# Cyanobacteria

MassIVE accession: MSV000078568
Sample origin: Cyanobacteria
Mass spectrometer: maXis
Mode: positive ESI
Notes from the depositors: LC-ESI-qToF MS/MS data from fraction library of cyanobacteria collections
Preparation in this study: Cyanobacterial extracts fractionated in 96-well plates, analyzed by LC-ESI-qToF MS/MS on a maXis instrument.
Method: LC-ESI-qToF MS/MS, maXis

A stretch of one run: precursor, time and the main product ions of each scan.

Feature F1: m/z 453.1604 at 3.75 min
# BIG PEAKS (over 30%)
162.970, 402.705, 413.261, 414.014, 431.846, 451.181, 451.230

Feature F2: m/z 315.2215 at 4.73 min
# BIG PEAKS (over 30%)
139.034, 181.948, 219.050, 244.940, 246.925, 250.941, 265.900, 271.915, 313.172, 313.217

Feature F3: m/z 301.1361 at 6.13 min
# BIG PEAKS (over 30%)
301.140
# SMALL PEAKS (up to 10%)
180.988, 212.914, 243.916, 245.076, 255.266, 280.991, 281.254, 299.198, 299.322

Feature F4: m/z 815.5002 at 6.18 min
# BIG PEAKS (over 30%)
815.510
# MID-SIZE PEAKS (10 to 30%)
270.977
# SMALL PEAKS (up to 10%)
134.997, 177.103, 268.962, 360.870, 561.252, 595.358, 637.204, 684.408

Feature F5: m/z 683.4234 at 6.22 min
# BIG PEAKS (over 30%)
683.432
# SMALL PEAKS (up to 10%)
226.952, 293.961, 347.169, 350.276, 396.883, 443.939, 461.281, 635.688, 679.491

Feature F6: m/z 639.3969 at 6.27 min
# BIG PEAKS (over 30%)
158.963, 170.094, 189.093, 226.948, 327.235, 337.258, 364.288, 514.836, 619.426, 636.459

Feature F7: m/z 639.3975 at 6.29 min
# BIG PEAKS (over 30%)
179.029, 215.086, 226.951, 243.128, 368.827, 413.294, 505.231, 544.788, 553.300, 636.462

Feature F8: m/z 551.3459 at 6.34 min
# BIG PEAKS (over 30%)
155.046, 155.065, 156.061, 171.077, 199.108, 388.883, 420.192, 463.841, 466.250, 548.925

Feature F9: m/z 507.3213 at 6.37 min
# BIG PEAKS (over 30%)
507.328
# MID-SIZE PEAKS (10 to 30%)
421.216
# SMALL PEAKS (up to 10%)
155.065, 159.091, 323.162, 324.057, 381.209, 437.235, 467.789, 496.408

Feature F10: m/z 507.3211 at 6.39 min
# BIG PEAKS (over 30%)
507.327
# SMALL PEAKS (up to 10%)
133.087, 200.103, 243.127, 277.131, 288.151, 292.124, 355.889, 421.225, 480.864

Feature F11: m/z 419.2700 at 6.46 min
# BIG PEAKS (over 30%)
127.036, 142.059, 149.021, 156.056, 188.104, 322.154, 329.190, 370.848, 413.055, 417.301

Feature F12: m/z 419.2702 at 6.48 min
# BIG PEAKS (over 30%)
109.067, 127.144, 272.963, 333.062, 334.906, 341.177, 343.132, 358.116, 399.346, 416.395

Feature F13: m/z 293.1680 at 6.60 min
# BIG PEAKS (over 30%)
137.054, 149.026, 160.137, 181.047, 273.215, 276.234, 291.214
# MID-SIZE PEAKS (10 to 30%)
148.037, 269.956, 279.978

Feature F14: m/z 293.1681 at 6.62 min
# BIG PEAKS (over 30%)
160.134, 181.046, 274.224
# MID-SIZE PEAKS (10 to 30%)
149.021, 158.121, 213.790, 213.961, 214.917, 278.864, 291.192

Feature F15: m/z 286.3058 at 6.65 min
# BIG PEAKS (over 30%)
111.119, 128.109, 141.959, 215.060, 225.050, 246.972, 261.112, 263.065, 275.927, 284.329

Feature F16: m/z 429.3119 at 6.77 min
# BIG PEAKS (over 30%)
131.042, 133.080, 158.964, 215.042, 226.951, 277.148, 293.171, 303.892, 358.225, 387.150

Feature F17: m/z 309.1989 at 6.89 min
# BIG PEAKS (over 30%)
119.087, 149.021, 178.967, 183.077, 221.899, 267.191, 286.112, 307.154, 307.162, 307.234

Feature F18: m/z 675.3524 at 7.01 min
# BIG PEAKS (over 30%)
349.177
# MID-SIZE PEAKS (10 to 30%)
226.953, 350.180
# SMALL PEAKS (up to 10%)
280.934, 351.198, 353.217, 406.957, 501.096, 624.264, 673.434

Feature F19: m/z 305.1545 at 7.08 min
# BIG PEAKS (over 30%)
305.158
# MID-SIZE PEAKS (10 to 30%)
275.078
# SMALL PEAKS (up to 10%)
160.157, 225.008, 236.887, 285.177, 303.108, 303.160

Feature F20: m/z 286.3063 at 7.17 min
# BIG PEAKS (over 30%)
286.310
# MID-SIZE PEAKS (10 to 30%)
284.329
# SMALL PEAKS (up to 10%)
141.161, 157.032, 183.134, 201.081, 220.999, 246.956, 268.294, 284.299

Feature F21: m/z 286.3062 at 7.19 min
# BIG PEAKS (over 30%)
286.310
# MID-SIZE PEAKS (10 to 30%)
284.332
# SMALL PEAKS (up to 10%)
112.840, 144.098, 174.964, 182.940, 199.170, 220.935, 268.303, 284.296

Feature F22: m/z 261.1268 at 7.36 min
# BIG PEAKS (over 30%)
261.131
# MID-SIZE PEAKS (10 to 30%)
259.118
# SMALL PEAKS (up to 10%)
113.060, 139.112, 164.989, 187.055, 195.137, 220.000, 259.055, 259.282

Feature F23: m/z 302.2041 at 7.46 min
# BIG PEAKS (over 30%)
75.044, 89.026, 190.083, 199.172, 199.886, 212.247, 220.807, 238.947, 257.025, 298.349

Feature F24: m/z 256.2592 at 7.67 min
# BIG PEAKS (over 30%)
112.125, 144.087, 181.082, 200.196, 217.871, 239.151, 241.010

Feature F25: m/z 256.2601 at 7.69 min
# BIG PEAKS (over 30%)
256.263
# SMALL PEAKS (up to 10%)
107.085, 139.154, 153.955, 185.162, 195.925, 196.915, 212.140, 239.141, 240.130

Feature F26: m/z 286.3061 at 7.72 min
# BIG PEAKS (over 30%)
97.101, 97.996, 104.083, 208.851, 214.005, 220.895, 220.933, 229.101, 284.290, 284.336

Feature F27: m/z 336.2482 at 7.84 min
# BIG PEAKS (over 30%)
336.253
# MID-SIZE PEAKS (10 to 30%)
224.128, 225.127
# SMALL PEAKS (up to 10%)
66.946, 182.116, 207.108, 213.170, 226.144, 265.134, 334.344

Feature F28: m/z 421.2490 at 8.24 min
# BIG PEAKS (over 30%)
127.047, 153.054, 208.098, 227.099, 268.845, 288.918, 309.863, 313.165, 360.787, 419.255

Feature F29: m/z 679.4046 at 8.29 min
# BIG PEAKS (over 30%)
214.189, 226.950, 263.207, 265.962, 300.961, 551.859, 571.879, 651.732, 677.423, 677.498

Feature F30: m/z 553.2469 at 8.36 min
# BIG PEAKS (over 30%)
553.255
# MID-SIZE PEAKS (10 to 30%)
551.354
# SMALL PEAKS (up to 10%)
226.951, 284.925, 365.809, 446.934, 507.793, 519.352, 550.575, 551.251

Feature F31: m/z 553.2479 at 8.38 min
# BIG PEAKS (over 30%)
553.255
# MID-SIZE PEAKS (10 to 30%)
551.349
# SMALL PEAKS (up to 10%)
226.950, 283.951, 294.939, 367.910, 403.220, 430.915, 481.255, 543.706

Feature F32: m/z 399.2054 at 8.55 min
# BIG PEAKS (over 30%)
399.211
# SMALL PEAKS (up to 10%)
193.107, 196.870, 231.089, 283.268, 284.263, 309.363, 311.302, 357.145, 397.232

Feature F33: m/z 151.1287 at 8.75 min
# BIG PEAKS (over 30%)
134.094, 135.104, 151.131
# MID-SIZE PEAKS (10 to 30%)
103.851, 106.063, 106.994, 120.079, 122.081, 136.108, 149.021

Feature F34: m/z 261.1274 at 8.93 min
# BIG PEAKS (over 30%)
210.092, 259.087, 259.115, 259.138

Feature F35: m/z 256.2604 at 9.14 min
# BIG PEAKS (over 30%)
256.263
# SMALL PEAKS (up to 10%)
95.084, 109.104, 125.021, 161.171, 178.933, 195.133, 219.864, 238.253, 247.138

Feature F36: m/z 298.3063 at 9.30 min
# BIG PEAKS (over 30%)
256.264, 257.269
# SMALL PEAKS (up to 10%)
111.117, 129.980, 164.920, 185.886, 215.925, 252.887, 258.315, 296.252

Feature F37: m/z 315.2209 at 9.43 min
# BIG PEAKS (over 30%)
315.225
# SMALL PEAKS (up to 10%)
112.123, 313.156, 313.208

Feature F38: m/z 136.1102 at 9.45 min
# BIG PEAKS (over 30%)
121.087, 136.113
# SMALL PEAKS (up to 10%)
102.078, 103.052, 107.078, 117.961

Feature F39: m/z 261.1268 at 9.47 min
# BIG PEAKS (over 30%)
150.031, 205.117, 208.144, 217.140, 258.280, 259.085, 259.110, 259.148, 259.285, 259.324

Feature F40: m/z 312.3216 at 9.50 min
# BIG PEAKS (over 30%)
143.036, 176.067, 207.181, 240.266, 243.942, 275.276, 279.236, 309.136, 310.132, 310.228

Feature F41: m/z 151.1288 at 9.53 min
# BIG PEAKS (over 30%)
134.098, 135.104, 151.130
# MID-SIZE PEAKS (10 to 30%)
136.106
# SMALL PEAKS (up to 10%)
93.993, 108.087, 109.077, 120.083, 121.085, 148.109

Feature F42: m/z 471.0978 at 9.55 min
# BIG PEAKS (over 30%)
116.053, 172.116, 469.293
# MID-SIZE PEAKS (10 to 30%)
117.063, 128.146, 185.081, 203.067, 235.132, 286.031, 288.038

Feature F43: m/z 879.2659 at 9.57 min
# BIG PEAKS (over 30%)
471.105, 473.102
# MID-SIZE PEAKS (10 to 30%)
172.116, 472.106, 475.090
# SMALL PEAKS (up to 10%)
226.950, 460.179, 474.104, 474.189, 744.865

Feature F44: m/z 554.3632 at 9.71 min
# BIG PEAKS (over 30%)
177.112, 415.213, 420.882, 492.548, 543.375, 551.350, 551.638, 551.903, 552.361, 552.394

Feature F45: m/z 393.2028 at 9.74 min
# BIG PEAKS (over 30%)
393.208
# SMALL PEAKS (up to 10%)
106.068, 149.024, 163.143, 184.891, 189.049, 240.117, 279.169, 367.219, 391.195

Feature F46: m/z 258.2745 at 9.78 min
# BIG PEAKS (over 30%)
129.987, 132.051, 189.047, 192.869, 201.104, 211.864, 226.147, 240.265, 258.275
# MID-SIZE PEAKS (10 to 30%)
256.302

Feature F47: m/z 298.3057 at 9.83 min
# BIG PEAKS (over 30%)
298.310
# SMALL PEAKS (up to 10%)
114.065, 158.970, 184.893, 213.813, 226.950, 235.985, 269.165, 275.262, 296.172

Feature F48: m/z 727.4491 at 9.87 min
# BIG PEAKS (over 30%)
727.456
# SMALL PEAKS (up to 10%)
214.145, 226.953, 253.958, 292.217, 302.845, 353.977, 456.845, 723.426, 725.400

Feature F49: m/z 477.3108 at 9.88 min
# BIG PEAKS (over 30%)
133.098, 158.968, 270.975, 365.193, 403.828, 406.079, 439.285, 445.277, 456.269, 475.302

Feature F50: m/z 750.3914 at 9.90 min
# BIG PEAKS (over 30%)
709.376, 710.383, 711.376
# MID-SIZE PEAKS (10 to 30%)
712.385, 746.492, 748.828, 750.398
# SMALL PEAKS (up to 10%)
693.367, 713.382, 746.839

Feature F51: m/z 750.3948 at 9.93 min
# BIG PEAKS (over 30%)
709.380, 710.380, 711.375
# MID-SIZE PEAKS (10 to 30%)
712.384
# SMALL PEAKS (up to 10%)
226.954, 362.918, 566.896, 693.349, 713.381, 750.401

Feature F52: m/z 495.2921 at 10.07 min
# BIG PEAKS (over 30%)
226.952
# MID-SIZE PEAKS (10 to 30%)
117.095, 158.964, 246.131, 270.276, 360.323, 360.356, 362.928, 426.399, 455.320

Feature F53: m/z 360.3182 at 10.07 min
# BIG PEAKS (over 30%)
102.088, 158.961, 160.979, 226.948, 291.160, 295.311, 302.159, 318.993, 320.188, 358.145

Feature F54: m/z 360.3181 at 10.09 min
# BIG PEAKS (over 30%)
360.323
# MID-SIZE PEAKS (10 to 30%)
158.964, 226.952
# SMALL PEAKS (up to 10%)
168.851, 194.115, 272.131, 291.880, 341.294, 342.186, 358.240

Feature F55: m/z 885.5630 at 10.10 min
# BIG PEAKS (over 30%)
413.265, 495.298, 496.300
# MID-SIZE PEAKS (10 to 30%)
414.268, 885.568
# SMALL PEAKS (up to 10%)
157.037, 411.208, 494.566, 497.302, 815.498

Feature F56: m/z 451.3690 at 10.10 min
# BIG PEAKS (over 30%)
413.264
# MID-SIZE PEAKS (10 to 30%)
210.114, 301.147, 414.268
# SMALL PEAKS (up to 10%)
141.126, 188.107, 226.953, 290.091, 344.201, 448.223

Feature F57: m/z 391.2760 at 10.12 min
# BIG PEAKS (over 30%)
149.024
# MID-SIZE PEAKS (10 to 30%)
150.027, 167.035, 279.155, 389.101, 389.196
# SMALL PEAKS (up to 10%)
161.110, 283.033, 335.185, 389.268

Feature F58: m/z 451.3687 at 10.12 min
# BIG PEAKS (over 30%)
136.114, 210.106, 275.172, 322.983, 365.155, 391.292, 413.261, 413.653, 414.264, 449.334

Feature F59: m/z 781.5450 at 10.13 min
# BIG PEAKS (over 30%)
391.279, 392.281, 413.267
# MID-SIZE PEAKS (10 to 30%)
226.954, 301.138, 306.882, 391.330, 414.268, 778.574
# SMALL PEAKS (up to 10%)
779.576

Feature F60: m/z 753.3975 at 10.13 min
# BIG PEAKS (over 30%)
709.380, 710.384, 711.379, 712.383
# MID-SIZE PEAKS (10 to 30%)
391.282
# SMALL PEAKS (up to 10%)
413.260, 693.348, 694.354, 695.341, 713.381

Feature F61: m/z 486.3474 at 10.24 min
# BIG PEAKS (over 30%)
175.159, 265.099, 319.134, 425.230, 453.323, 476.329, 483.435, 483.523, 483.807, 484.298

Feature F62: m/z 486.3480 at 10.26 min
# BIG PEAKS (over 30%)
486.354
# SMALL PEAKS (up to 10%)
128.964, 147.040, 188.104, 226.957, 280.991, 287.146, 374.226, 427.285, 449.787

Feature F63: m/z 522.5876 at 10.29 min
# BIG PEAKS (over 30%)
89.060, 135.071, 270.312, 271.308, 281.105, 315.116, 320.864, 388.856, 455.253, 520.827

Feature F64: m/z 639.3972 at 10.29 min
# BIG PEAKS (over 30%)
158.962, 216.923, 255.225, 283.262, 284.272, 487.346, 488.863, 505.790, 569.314, 606.374

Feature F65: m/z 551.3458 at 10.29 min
# BIG PEAKS (over 30%)
551.352
# MID-SIZE PEAKS (10 to 30%)
173.056, 216.950, 298.359, 481.261, 486.355, 532.896
# SMALL PEAKS (up to 10%)
487.241, 487.365, 531.322

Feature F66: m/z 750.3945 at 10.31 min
# BIG PEAKS (over 30%)
709.382, 710.384, 711.381
# MID-SIZE PEAKS (10 to 30%)
712.385
# SMALL PEAKS (up to 10%)
713.388

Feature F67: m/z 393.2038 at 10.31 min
# BIG PEAKS (over 30%)
149.022, 189.056, 202.076, 226.950, 303.792, 355.200, 363.765, 390.267, 390.298, 391.691

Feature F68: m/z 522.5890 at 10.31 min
# BIG PEAKS (over 30%)
201.079, 221.932, 231.194, 270.316, 284.291, 320.874, 405.851, 466.314, 520.329, 520.797

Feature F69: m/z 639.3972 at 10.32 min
# BIG PEAKS (over 30%)
151.148, 165.012, 175.044, 226.949, 237.136, 255.228, 283.264, 362.932, 366.968, 569.311

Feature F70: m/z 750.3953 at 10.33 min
# BIG PEAKS (over 30%)
709.379, 710.383, 711.381
# MID-SIZE PEAKS (10 to 30%)
712.383
# SMALL PEAKS (up to 10%)
713.379

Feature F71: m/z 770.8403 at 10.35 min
# BIG PEAKS (over 30%)
226.950, 362.924, 430.913, 498.905, 566.886, 634.875
# MID-SIZE PEAKS (10 to 30%)
158.960, 246.947, 702.858, 728.428

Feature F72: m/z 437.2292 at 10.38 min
# BIG PEAKS (over 30%)
437.233
# MID-SIZE PEAKS (10 to 30%)
320.860, 435.214
# SMALL PEAKS (up to 10%)
241.117, 252.878, 342.236, 369.189, 388.859, 420.195, 435.376

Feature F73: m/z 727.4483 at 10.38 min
# BIG PEAKS (over 30%)
126.964, 158.965, 226.950, 284.303, 320.861, 457.305, 465.222, 487.301, 525.825, 680.326

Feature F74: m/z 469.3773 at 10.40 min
# BIG PEAKS (over 30%)
205.088, 265.968, 381.146, 398.231, 419.233, 427.279, 427.334, 429.004, 466.278, 467.285

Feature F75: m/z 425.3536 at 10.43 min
# BIG PEAKS (over 30%)
425.359
# SMALL PEAKS (up to 10%)
184.888, 216.088, 218.919, 236.128, 290.959, 309.275, 357.904, 359.200, 383.216

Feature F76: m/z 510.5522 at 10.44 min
# BIG PEAKS (over 30%)
492.552, 507.323, 507.801, 508.318, 508.538, 510.556
# MID-SIZE PEAKS (10 to 30%)
303.894, 341.183, 447.228, 476.801

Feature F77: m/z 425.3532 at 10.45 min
# BIG PEAKS (over 30%)
425.359
# SMALL PEAKS (up to 10%)
216.984, 296.920, 341.294, 357.152, 382.839, 385.187, 385.229, 423.207, 423.318

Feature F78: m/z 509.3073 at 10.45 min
# BIG PEAKS (over 30%)
507.320
# MID-SIZE PEAKS (10 to 30%)
165.019, 188.109, 226.949, 227.138, 245.105, 245.850, 282.313, 381.191, 474.826

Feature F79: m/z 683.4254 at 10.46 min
# BIG PEAKS (over 30%)
101.903, 123.095, 226.953, 240.914, 299.257, 301.941, 362.929, 613.341, 637.445, 655.434

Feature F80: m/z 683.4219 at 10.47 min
# BIG PEAKS (over 30%)
683.431
# MID-SIZE PEAKS (10 to 30%)
158.963, 226.950, 276.932, 611.434, 613.352
# SMALL PEAKS (up to 10%)
106.951, 201.101, 242.923, 312.289

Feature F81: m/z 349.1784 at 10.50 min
# BIG PEAKS (over 30%)
349.182
# MID-SIZE PEAKS (10 to 30%)
347.164
# SMALL PEAKS (up to 10%)
142.123, 160.132, 195.117, 233.812, 239.134, 332.084, 347.134, 347.254

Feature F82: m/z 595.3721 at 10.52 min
# BIG PEAKS (over 30%)
595.379
# MID-SIZE PEAKS (10 to 30%)
252.880, 593.391
# SMALL PEAKS (up to 10%)
158.967, 173.078, 189.101, 271.072, 587.908, 591.905, 593.360

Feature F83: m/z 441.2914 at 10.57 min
# BIG PEAKS (over 30%)
441.298
# SMALL PEAKS (up to 10%)
226.949, 229.237, 315.154, 316.161, 334.130, 438.239, 438.503, 439.275, 439.506

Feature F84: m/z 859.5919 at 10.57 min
# BIG PEAKS (over 30%)
441.297
# MID-SIZE PEAKS (10 to 30%)
226.952, 442.301
# SMALL PEAKS (up to 10%)
315.154

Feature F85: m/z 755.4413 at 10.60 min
# BIG PEAKS (over 30%)
710.381, 711.379, 712.381
# MID-SIZE PEAKS (10 to 30%)
695.350, 713.381
# SMALL PEAKS (up to 10%)
696.350, 714.385

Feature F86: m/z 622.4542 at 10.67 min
# BIG PEAKS (over 30%)
170.086, 226.949, 265.966, 268.956, 312.300, 388.847, 388.938, 493.556, 620.395, 620.433

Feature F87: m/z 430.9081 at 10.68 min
# BIG PEAKS (over 30%)
158.963, 226.952
# MID-SIZE PEAKS (10 to 30%)
428.292, 429.279, 429.323
# SMALL PEAKS (up to 10%)
227.952, 228.963, 390.388, 415.254, 429.251

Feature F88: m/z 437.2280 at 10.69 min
# BIG PEAKS (over 30%)
173.082, 211.095, 252.875, 253.876, 283.170, 397.224, 434.283, 435.142, 435.194, 435.285

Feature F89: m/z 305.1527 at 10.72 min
# BIG PEAKS (over 30%)
305.157
# SMALL PEAKS (up to 10%)
199.170, 288.889, 303.105, 303.181, 303.226

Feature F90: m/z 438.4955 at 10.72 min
# BIG PEAKS (over 30%)
243.292, 251.046, 302.191, 315.157, 316.170, 324.294, 325.302, 348.896, 399.202, 406.199

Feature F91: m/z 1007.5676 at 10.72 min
# BIG PEAKS (over 30%)
939.597, 940.600
# MID-SIZE PEAKS (10 to 30%)
226.954, 941.611
# SMALL PEAKS (up to 10%)
294.928, 361.234, 671.758, 673.911, 940.301, 942.599

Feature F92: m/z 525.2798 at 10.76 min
# BIG PEAKS (over 30%)
522.595, 523.601, 525.287
# MID-SIZE PEAKS (10 to 30%)
184.887, 368.972, 375.245, 388.862, 437.218, 523.286, 523.319

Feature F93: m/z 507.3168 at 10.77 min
# BIG PEAKS (over 30%)
166.087, 282.312, 306.897, 371.163, 437.232, 441.298, 442.299, 492.551
# MID-SIZE PEAKS (10 to 30%)
475.282, 505.332

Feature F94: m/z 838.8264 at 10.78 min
# BIG PEAKS (over 30%)
158.966, 226.952, 566.893
# MID-SIZE PEAKS (10 to 30%)
294.938, 430.912, 498.903, 634.877, 702.861, 771.479, 838.836

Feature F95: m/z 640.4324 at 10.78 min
# BIG PEAKS (over 30%)
640.440
# MID-SIZE PEAKS (10 to 30%)
226.952, 363.176, 569.308, 637.979, 638.904
# SMALL PEAKS (up to 10%)
108.080, 255.216, 283.261, 362.926

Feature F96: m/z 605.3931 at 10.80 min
# BIG PEAKS (over 30%)
605.401
# MID-SIZE PEAKS (10 to 30%)
493.272
# SMALL PEAKS (up to 10%)
152.091, 225.075, 265.969, 336.930, 401.939, 469.921, 546.252, 603.405

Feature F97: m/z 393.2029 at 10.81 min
# BIG PEAKS (over 30%)
393.208
# MID-SIZE PEAKS (10 to 30%)
149.025, 391.205
# SMALL PEAKS (up to 10%)
153.972, 158.961, 198.951, 265.962, 310.106, 351.197, 391.261

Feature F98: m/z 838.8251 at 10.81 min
# BIG PEAKS (over 30%)
226.950
# MID-SIZE PEAKS (10 to 30%)
158.964, 294.939, 330.129, 430.918, 566.885, 634.873, 635.872, 702.864, 770.839

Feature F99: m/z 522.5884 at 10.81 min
# BIG PEAKS (over 30%)
522.595
# SMALL PEAKS (up to 10%)
184.889, 227.097, 304.899, 384.473, 388.851, 441.296, 455.306, 490.303, 520.280

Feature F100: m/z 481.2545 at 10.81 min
# BIG PEAKS (over 30%)
441.297, 442.297, 481.259
# SMALL PEAKS (up to 10%)
108.078, 249.107, 287.116, 355.229, 377.237, 443.302, 479.234
